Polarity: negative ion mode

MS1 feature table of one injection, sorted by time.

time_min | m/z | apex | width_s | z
12.30 | 274.800 | 9.1e0 | 6 | -
12.30 | 297.251 | 8.1e0 | 5 | -
12.31 | 486.287 | 9.1e0 | 5 | -
12.32 | 117.934 | 4.2e1 | 2 | -
12.33 | 102.952 | 3.5e1 | 23 | -
12.34 | 540.333 | 7.8e0 | 3 | -
12.34 | 187.982 | 7.1e0 | 5 | -
12.36 | 819.449 | 2.0e1 | 5 | -
12.36 | 162.988 | 1.2e1 | 5 | -
12.36 | 125.879 | 9.1e0 | 2 | -
12.37 | 174.871 | 1.9e1 | 7 | -
12.37 | 126.937 | 7.8e0 | 7 | -
12.38 | 178.980 | 1.1e1 | 7 | -
12.38 | 279.171 | 6.1e0 | 10 | -
12.40 | 137.012 | 3.8e1 | 13 | -
12.40 | 272.790 | 1.6e1 | 6 | -
12.41 | 114.939 | 2.5e1 | 4 | -
12.41 | 146.940 | 1.6e1 | 5 | -
12.41 | 312.175 | 9.1e0 | 5 | -
12.41 | 189.857 | 8.1e0 | 6 | -
12.41 | 685.548 | 8.1e0 | 5 | -
12.41 | 171.932 | 7.1e0 | 4 | -
12.41 | 125.874 | 6.1e0 | 5 | -
12.43 | 206.976 | 1.7e1 | 5 | -
12.43 | 110.949 | 6.1e0 | 4 | -
12.44 | 128.936 | 7.3e0 | 7 | -
12.45 | 118.936 | 1.2e1 | 4 | -
12.46 | 125.932 | 4.2e1 | 66 | -
12.46 | 101.938 | 1.5e1 | 7 | -
12.46 | 713.196 | 7.1e0 | 2 | -
12.47 | 112.988 | 1.2e1 | 9 | -
12.47 | 114.939 | 2.1e1 | 7 | -
12.47 | 200.862 | 1.4e1 | 7 | -
12.47 | 145.930 | 1.3e1 | 7 | -
12.48 | 145.935 | 1.7e1 | 5 | -
12.48 | 118.930 | 1.5e1 | 15 | -
12.48 | 476.193 | 6.1e0 | 4 | -
12.51 | 136.899 | 1.3e1 | 4 | -
12.51 | 118.998 | 1.1e1 | 5 | -
12.52 | 101.933 | 1.4e1 | 4 | -
12.53 | 199.861 | 2.5e1 | 5 | -
12.54 | 162.988 | 1.6e1 | 6 | -
12.56 | 144.924 | 2.7e1 | 3 | -
12.57 | 173.871 | 1.7e1 | 2 | -
12.58 | 134.899 | 2.4e1 | 35 | -
12.59 | 311.169 | 4.9e1 | 4 | -
12.59 | 104.930 | 6.1e0 | 10 | -
12.61 | 199.853 | 2.9e1 | 5 | -
12.62 | 311.177 | 6.2e1 | 16 | -
12.63 | 172.868 | 1.1e1 | 4 | -
12.63 | 187.851 | 8.1e0 | 4 | -
12.64 | 174.868 | 1.9e1 | 4 | -
12.64 | 215.864 | 1.0e1 | 3 | -
12.64 | 162.984 | 9.1e0 | 7 | -
12.64 | 103.926 | 7.3e0 | 3 | -
12.65 | 127.877 | 5.6e0 | 5 | -
12.67 | 311.172 | 5.4e1 | 4 | 1
12.67 | 134.897 | 2.1e1 | 7 | -
12.67 | 795.458 | 7.1e0 | 4 | -
12.68 | 137.011 | 2.7e1 | 7 | -
12.68 | 118.933 | 1.7e1 | 5 | -
12.68 | 216.862 | 1.5e1 | 4 | -
12.68 | 144.927 | 4.2e1 | 8 | -
12.68 | 272.799 | 1.9e1 | 5 | -
12.68 | 173.876 | 1.5e1 | 3 | -
12.68 | 123.905 | 8.1e0 | 5 | -
12.69 | 137.013 | 3.3e1 | 32 | -
12.69 | 102.949 | 3.0e1 | 12 | -
12.69 | 446.256 | 1.3e1 | 8 | -
12.69 | 142.944 | 7.1e0 | 4 | -
12.70 | 172.868 | 2.0e1 | 4 | -
12.70 | 823.509 | 1.1e1 | 5 | -
12.71 | 485.286 | 3.4e1 | 7 | -
12.71 | 118.994 | 7.1e0 | 5 | -
12.72 | 206.974 | 1.4e1 | 5 | -
12.74 | 174.870 | 2.1e1 | 5 | -
12.74 | 401.805 | 6.1e0 | 4 | -
12.75 | 217.866 | 9.1e0 | 4 | -
12.77 | 187.987 | 8.1e0 | 4 | -
12.78 | 485.293 | 4.3e1 | 4 | -
12.78 | 144.929 | 3.5e1 | 4 | -
12.78 | 103.921 | 8.1e0 | 7 | -
12.78 | 637.177 | 6.1e0 | 7 | -
12.79 | 172.867 | 1.7e1 | 5 | -
12.79 | 162.984 | 1.6e1 | 4 | -
12.80 | 753.413 | 1.7e1 | 5 | -
12.82 | 190.928 | 8.1e0 | 7 | -
12.83 | 311.175 | 5.9e1 | 15 | -
12.85 | 114.939 | 2.4e1 | 15 | -
12.85 | 754.419 | 1.3e1 | 5 | -
12.85 | 112.987 | 7.4e0 | 4 | -
12.85 | 697.485 | 7.1e0 | 4 | -
12.85 | 103.925 | 6.1e0 | 4 | -
12.87 | 173.878 | 1.7e1 | 6 | -
12.88 | 126.934 | 8.1e0 | 3 | -
12.90 | 485.287 | 6.0e1 | 6 | -
12.90 | 114.936 | 2.3e1 | 5 | -
12.91 | 299.268 | 2.4e1 | 6 | -
12.91 | 753.411 | 2.0e1 | 6 | -
12.91 | 206.976 | 1.8e1 | 11 | -
12.91 | 118.928 | 1.8e1 | 5 | -
12.91 | 134.990 | 1.1e1 | 17 | -
12.92 | 216.859 | 2.0e1 | 6 | -
12.92 | 476.202 | 7.1e0 | 5 | -
12.93 | 113.927 | 1.1e1 | 8 | -
12.94 | 162.986 | 1.4e1 | 11 | -
12.96 | 102.952 | 2.3e1 | 5 | -
12.96 | 118.999 | 7.1e0 | 4 | -
12.96 | 833.511 | 6.1e0 | 4 | -
12.96 | 118.018 | 5.4e0 | 4 | -
12.96 | 753.404 | 2.5e1 | 8 | -
12.96 | 217.866 | 1.0e1 | 5 | -
12.96 | 118.908 | 7.1e0 | 2 | -
12.97 | 174.875 | 2.0e1 | 3 | -
12.98 | 755.443 | 1.0e1 | 7 | -
13.01 | 144.926 | 3.7e1 | 18 | -
13.01 | 118.935 | 1.6e1 | 3 | -
13.01 | 190.932 | 1.4e1 | 4 | -
13.01 | 123.903 | 8.1e0 | 2 | -
13.02 | 173.873 | 1.0e1 | 8 | -
13.02 | 187.852 | 7.1e0 | 13 | -
13.03 | 805.477 | 1.6e1 | 11 | -
13.03 | 272.798 | 1.3e1 | 3 | -
13.04 | 117.931 | 5.0e1 | 58 | -
13.05 | 477.199 | 7.1e0 | 6 | -
13.06 | 754.406 | 1.2e1 | 2 | -
13.07 | 299.264 | 3.0e1 | 8 | -
13.07 | 174.871 | 1.5e1 | 6 | -
13.09 | 272.792 | 1.5e1 | 10 | -
13.10 | 112.989 | 1.3e1 | 14 | -
13.10 | 206.980 | 1.3e1 | 7 | -
13.10 | 103.926 | 8.0e0 | 8 | -
13.12 | 126.934 | 7.1e0 | 5 | -
13.12 | 486.295 | 3.3e1 | 9 | -
13.13 | 118.991 | 5.2e0 | 5 | -
13.14 | 200.865 | 1.7e1 | 10 | -
13.15 | 199.857 | 3.0e1 | 10 | -
13.15 | 118.935 | 1.6e1 | 6 | -
13.17 | 113.926 | 1.1e1 | 15 | -
13.17 | 175.872 | 8.9e0 | 7 | -
13.18 | 134.993 | 6.1e0 | 5 | -
13.20 | 174.873 | 1.7e1 | 7 | -
13.21 | 127.934 | 1.0e1 | 3 | -
13.22 | 144.927 | 3.6e1 | 28 | -
13.23 | 118.933 | 1.8e1 | 4 | -
13.23 | 125.930 | 3.3e1 | 5 | -
13.23 | 102.949 | 2.7e1 | 5 | -
13.23 | 178.982 | 8.1e0 | 4 | -
13.26 | 129.937 | 1.3e1 | 4 | -
13.26 | 206.974 | 1.2e1 | 4 | -
13.27 | 272.796 | 2.0e1 | 4 | -
13.27 | 309.176 | 1.4e1 | 3 | -
13.27 | 113.931 | 1.2e1 | 5 | -
13.28 | 134.897 | 2.9e1 | 22 | -
13.29 | 200.858 | 2.0e1 | 3 | -
13.29 | 136.900 | 1.3e1 | 6 | -
13.29 | 697.511 | 1.3e1 | 3 | -
13.31 | 199.856 | 3.6e1 | 10 | -
13.31 | 123.906 | 8.5e0 | 7 | -
13.31 | 713.197 | 8.1e0 | 8 | -
13.34 | 128.932 | 9.1e0 | 6 | -
13.34 | 102.932 | 7.0e0 | 8 | -
13.36 | 206.978 | 1.3e1 | 4 | -
13.36 | 145.928 | 1.3e1 | 10 | -
13.37 | 309.183 | 2.1e1 | 10 | -
13.37 | 146.932 | 7.4e0 | 5 | -
13.38 | 753.413 | 1.7e1 | 9 | -
13.38 | 683.459 | 8.1e0 | 3 | -
13.39 | 113.934 | 1.2e1 | 4 | -
13.40 | 172.873 | 1.5e1 | 3 | -
13.40 | 183.019 | 1.0e1 | 4 | -
13.40 | 190.932 | 6.1e0 | 5 | -
13.41 | 101.937 | 1.7e1 | 6 | -
13.42 | 137.012 | 3.1e1 | 27 | -
13.43 | 114.939 | 2.3e1 | 8 | -
13.43 | 200.866 | 1.7e1 | 6 | -
13.44 | 199.859 | 3.5e1 | 7 | -
13.44 | 102.947 | 2.6e1 | 14 | -
13.44 | 685.495 | 1.9e1 | 3 | -
13.44 | 172.868 | 1.2e1 | 6 | -
13.44 | 123.908 | 9.1e0 | 4 | -
13.45 | 174.870 | 2.4e1 | 12 | -
13.45 | 112.988 | 1.8e1 | 7 | -
13.45 | 162.987 | 1.2e1 | 2 | -
13.45 | 118.928 | 1.6e1 | 7 | -
13.45 | 206.976 | 1.3e1 | 6 | -
13.48 | 101.933 | 1.8e1 | 10 | -
13.48 | 183.866 | 7.1e0 | 4 | -
13.49 | 486.291 | 3.4e1 | 23 | -
13.49 | 113.927 | 1.4e1 | 6 | -
13.50 | 465.362 | 9.1e0 | 4 | -
13.51 | 113.930 | 1.3e1 | 6 | -
13.51 | 118.936 | 1.3e1 | 3 | -
13.52 | 200.860 | 2.3e1 | 7 | -
13.52 | 102.935 | 1.1e1 | 8 | -
13.54 | 311.178 | 3.1e1 | 6 | -
13.54 | 104.935 | 7.5e0 | 6 | -
13.55 | 198.863 | 8.1e0 | 4 | -
13.56 | 117.930 | 5.4e1 | 5 | -
13.57 | 114.939 | 3.3e1 | 26 | -
13.57 | 837.515 | 3.0e1 | 3 | -
13.59 | 112.984 | 1.7e1 | 5 | -
13.59 | 145.929 | 1.4e1 | 8 | -
13.60 | 216.861 | 2.4e1 | 6 | -
13.60 | 465.346 | 1.0e1 | 4 | -
13.60 | 290.799 | 5.9e0 | 5 | -
13.61 | 685.484 | 1.4e1 | 5 | -
13.61 | 189.852 | 8.1e0 | 5 | -
13.61 | 162.991 | 6.9e0 | 2 | -
13.62 | 174.867 | 2.3e1 | 4 | -
13.62 | 927.493 | 1.6e1 | 4 | -
13.62 | 709.502 | 9.1e0 | 6 | -
13.62 | 172.871 | 1.6e1 | 4 | -
13.62 | 142.948 | 1.0e1 | 6 | -
13.62 | 129.940 | 8.1e0 | 4 | -
13.63 | 881.458 | 1.2e1 | 4 | -
13.63 | 176.862 | 1.2e1 | 4 | -
13.63 | 339.198 | 9.1e0 | 8 | -
13.64 | 127.930 | 7.1e0 | 6 | -
13.72 | 837.492 | 2.9e1 | 4 | -
13.72 | 272.792 | 1.6e1 | 5 | -
13.72 | 118.928 | 1.6e1 | 6 | -
13.72 | 641.413 | 9.9e0 | 5 | -
13.73 | 101.938 | 2.2e1 | 3 | -
13.73 | 738.414 | 1.9e1 | 6 | -
13.73 | 691.407 | 1.1e1 | 4 | -
13.73 | 183.020 | 9.2e0 | 3 | -
13.73 | 593.179 | 6.4e0 | 4 | -
13.73 | 927.491 | 2.1e1 | 6 | -
13.73 | 128.937 | 1.0e1 | 8 | -
13.75 | 101.932 | 2.3e1 | 5 | -
13.77 | 146.941 | 1.1e1 | 6 | -
13.77 | 123.905 | 8.1e0 | 11 | -
13.78 | 216.854 | 2.1e1 | 3 | -
13.78 | 927.511 | 1.9e1 | 4 | -
13.78 | 174.868 | 1.9e1 | 11 | -
13.78 | 112.991 | 1.5e1 | 5 | -
13.78 | 325.198 | 1.4e1 | 5 | -
13.78 | 747.532 | 8.1e0 | 3 | -
13.78 | 113.928 | 1.5e1 | 5 | -
13.78 | 465.349 | 1.3e1 | 5 | -
13.78 | 128.932 | 7.1e0 | 4 | -
13.79 | 401.803 | 1.0e1 | 6 | -
13.82 | 485.284 | 5.4e1 | 7 | -
13.82 | 738.425 | 2.6e1 | 3 | -
13.82 | 216.850 | 1.6e1 | 3 | -
13.83 | 101.938 | 1.8e1 | 5 | -
13.83 | 199.855 | 3.8e1 | 32 | -
13.84 | 113.936 | 1.3e1 | 3 | -
13.84 | 605.243 | 9.1e0 | 7 | -
13.85 | 794.454 | 7.1e0 | 5 | -
13.85 | 709.432 | 6.1e0 | 4 | -
13.86 | 118.927 | 1.7e1 | 5 | -
13.87 | 199.861 | 2.8e1 | 5 | -
13.88 | 274.804 | 8.1e0 | 5 | -
13.88 | 755.436 | 6.1e0 | 3 | -
13.89 | 189.855 | 6.7e0 | 5 | -
13.89 | 311.165 | 8.1e0 | 6 | -
13.91 | 216.859 | 1.8e1 | 7 | -
13.92 | 451.326 | 1.4e1 | 3 | -
13.95 | 125.933 | 3.7e1 | 37 | -
13.95 | 183.861 | 1.0e1 | 4 | -
13.96 | 395.260 | 7.1e0 | 5 | -
13.97 | 486.300 | 1.3e1 | 4 | -
13.98 | 485.288 | 5.4e1 | 4 | -
13.98 | 201.861 | 6.8e0 | 5 | -
13.99 | 465.339 | 1.8e1 | 6 | -
13.99 | 126.931 | 9.0e0 | 4 | -
14.00 | 200.862 | 2.9e1 | 14 | -
14.00 | 476.211 | 8.1e0 | 6 | -
14.01 | 137.013 | 3.1e1 | 10 | -
14.01 | 112.990 | 2.1e1 | 14 | -
14.01 | 145.928 | 1.1e1 | 6 | -
14.02 | 172.869 | 1.2e1 | 3 | -
14.02 | 136.899 | 1.0e1 | 3 | -
14.02 | 679.413 | 6.1e0 | 6 | -
14.03 | 447.260 | 3.0e1 | 8 | -
14.03 | 125.934 | 3.0e1 | 4 | -
14.04 | 685.481 | 2.5e1 | 3 | -
14.04 | 114.941 | 2.2e1 | 5 | -
14.04 | 486.286 | 2.0e1 | 5 | -
14.04 | 118.929 | 2.0e1 | 4 | -
14.05 | 101.935 | 2.8e1 | 9 | -
14.05 | 781.461 | 2.6e1 | 3 | -
14.05 | 325.199 | 1.8e1 | 6 | -
14.05 | 176.865 | 1.2e1 | 4 | -
14.05 | 134.900 | 2.4e1 | 7 | -
14.05 | 174.868 | 2.2e1 | 3 | -
14.06 | 113.934 | 2.1e1 | 5 | -
14.06 | 465.345 | 1.8e1 | 4 | -
14.07 | 184.863 | 1.1e1 | 5 | -
14.08 | 102.933 | 1.6e1 | 4 | -
14.09 | 485.284 | 3.9e1 | 3 | -
14.10 | 737.431 | 3.2e1 | 6 | -
14.11 | 451.342 | 2.0e1 | 7 | -
14.11 | 823.450 | 8.1e0 | 3 | -
14.12 | 447.256 | 3.0e1 | 4 | 1
14.12 | 113.931 | 1.9e1 | 5 | -
14.13 | 983.587 | 1.6e1 | 4 | -
14.13 | 698.484 | 1.0e1 | 6 | -
14.14 | 137.010 | 1.8e1 | 6 | -
14.15 | 216.856 | 2.4e1 | 12 | -
14.15 | 171.871 | 7.1e0 | 4 | -
14.16 | 136.895 | 1.2e1 | 4 | -
14.16 | 807.501 | 6.1e0 | 5 | -
14.16 | 174.869 | 2.8e1 | 4 | -
14.17 | 125.931 | 4.4e1 | 23 | -
14.17 | 465.344 | 1.6e1 | 3 | -
14.17 | 300.882 | 7.1e0 | 7 | -
14.20 | 114.936 | 2.8e1 | 5 | -
14.20 | 134.900 | 2.8e1 | 5 | -
14.20 | 824.508 | 1.0e1 | 4 | -
14.22 | 778.475 | 1.2e1 | 3 | -
14.23 | 777.505 | 2.0e1 | 4 | -
14.23 | 118.927 | 1.7e1 | 6 | -
14.23 | 833.522 | 7.1e0 | 5 | -
14.24 | 685.494 | 3.1e1 | 3 | -
14.24 | 123.908 | 1.0e1 | 6 | -
14.26 | 112.989 | 1.7e1 | 15 | -
14.28 | 174.866 | 2.4e1 | 8 | -
14.28 | 183.863 | 6.9e0 | 4 | -
14.29 | 114.939 | 3.0e1 | 6 | -
14.30 | 777.475 | 3.1e1 | 4 | -
14.30 | 216.858 | 2.4e1 | 4 | -
14.30 | 134.895 | 2.3e1 | 7 | -
14.31 | 113.927 | 2.0e1 | 11 | -
14.32 | 811.464 | 9.1e0 | 4 | -
14.33 | 200.862 | 4.2e1 | 22 | -
14.33 | 824.496 | 1.4e1 | 7 | -
14.33 | 136.901 | 1.2e1 | 5 | -
14.33 | 615.424 | 1.0e1 | 7 | -
14.33 | 777.500 | 2.7e1 | 6 | 1
14.33 | 101.931 | 2.3e1 | 4 | -
14.35 | 134.900 | 2.9e1 | 7 | -
14.35 | 146.932 | 9.1e0 | 4 | -
14.36 | 485.294 | 3.7e1 | 4 | -
14.36 | 299.783 | 9.7e0 | 2 | -
14.38 | 325.187 | 3.9e1 | 10 | -
14.38 | 123.905 | 9.1e0 | 6 | -
14.38 | 173.937 | 6.8e0 | 4 | -
14.39 | 174.870 | 2.9e1 | 25 | -
14.40 | 216.859 | 2.7e1 | 4 | -
14.40 | 114.938 | 2.5e1 | 6 | -
14.40 | 452.346 | 1.4e1 | 5 | -
14.40 | 486.290 | 1.0e1 | 3 | -
14.41 | 685.497 | 2.2e1 | 5 | -
14.42 | 118.934 | 1.8e1 | 8 | -
14.43 | 145.925 | 1.3e1 | 5 | -
14.43 | 925.216 | 9.1e0 | 4 | -
14.45 | 447.261 | 3.2e1 | 12 | -
14.45 | 274.795 | 1.7e1 | 11 | -
14.45 | 184.863 | 8.1e0 | 4 | -
14.47 | 137.010 | 1.7e1 | 11 | -
14.47 | 1105.837 | 1.2e1 | 5 | -
14.47 | 183.865 | 1.2e1 | 5 | -
14.48 | 102.939 | 2.5e1 | 8 | -
14.49 | 112.991 | 2.1e1 | 6 | -
14.49 | 129.939 | 8.1e0 | 4 | -
14.50 | 134.898 | 3.3e1 | 10 | -
14.52 | 184.871 | 1.1e1 | 4 | -
14.52 | 839.481 | 1.0e1 | 6 | -
14.53 | 274.803 | 1.7e1 | 4 | -
14.54 | 465.352 | 2.3e1 | 4 | -
14.54 | 118.930 | 2.0e1 | 7 | -
14.54 | 805.581 | 1.8e1 | 3 | -
14.55 | 778.492 | 3.1e1 | 7 | -
14.55 | 112.987 | 2.3e1 | 9 | -
14.55 | 216.853 | 1.6e1 | 5 | -
14.55 | 523.076 | 1.0e1 | 6 | -
14.56 | 685.484 | 2.2e1 | 5 | -
14.56 | 329.129 | 1.2e1 | 6 | -
14.56 | 293.187 | 9.1e0 | 3 | -
14.57 | 199.854 | 5.0e1 | 7 | -
14.57 | 126.933 | 1.3e1 | 5 | -
14.58 | 485.292 | 3.6e1 | 9 | -
14.58 | 325.193 | 3.2e1 | 6 | -
14.60 | 447.256 | 3.4e1 | 8 | -
14.60 | 125.933 | 3.8e1 | 15 | -
14.60 | 137.015 | 1.5e1 | 5 | -
14.61 | 447.250 | 3.0e1 | 5 | -
14.61 | 710.504 | 1.1e1 | 4 | -
14.62 | 655.427 | 4.1e1 | 6 | -
14.62 | 216.862 | 2.0e1 | 4 | -
14.62 | 653.405 | 1.8e1 | 5 | -
14.62 | 141.931 | 1.2e1 | 4 | -
14.63 | 821.473 | 5.5e1 | 7 | -
14.64 | 146.930 | 1.1e1 | 6 | -
14.65 | 142.947 | 9.1e0 | 4 | -
14.66 | 823.492 | 2.3e1 | 6 | -
14.66 | 275.801 | 7.1e0 | 4 | -
14.66 | 174.865 | 3.3e1 | 8 | -
14.66 | 451.337 | 3.1e1 | 8 | -
14.66 | 839.488 | 1.6e1 | 4 | -
14.66 | 104.933 | 9.8e0 | 6 | -
14.66 | 270.874 | 8.1e0 | 3 | -
14.67 | 518.967 | 1.1e1 | 8 | -
14.68 | 134.895 | 2.5e1 | 7 | -
14.68 | 684.515 | 1.3e1 | 4 | -
14.68 | 197.858 | 1.1e1 | 5 | -
14.68 | 217.862 | 1.1e1 | 7 | -
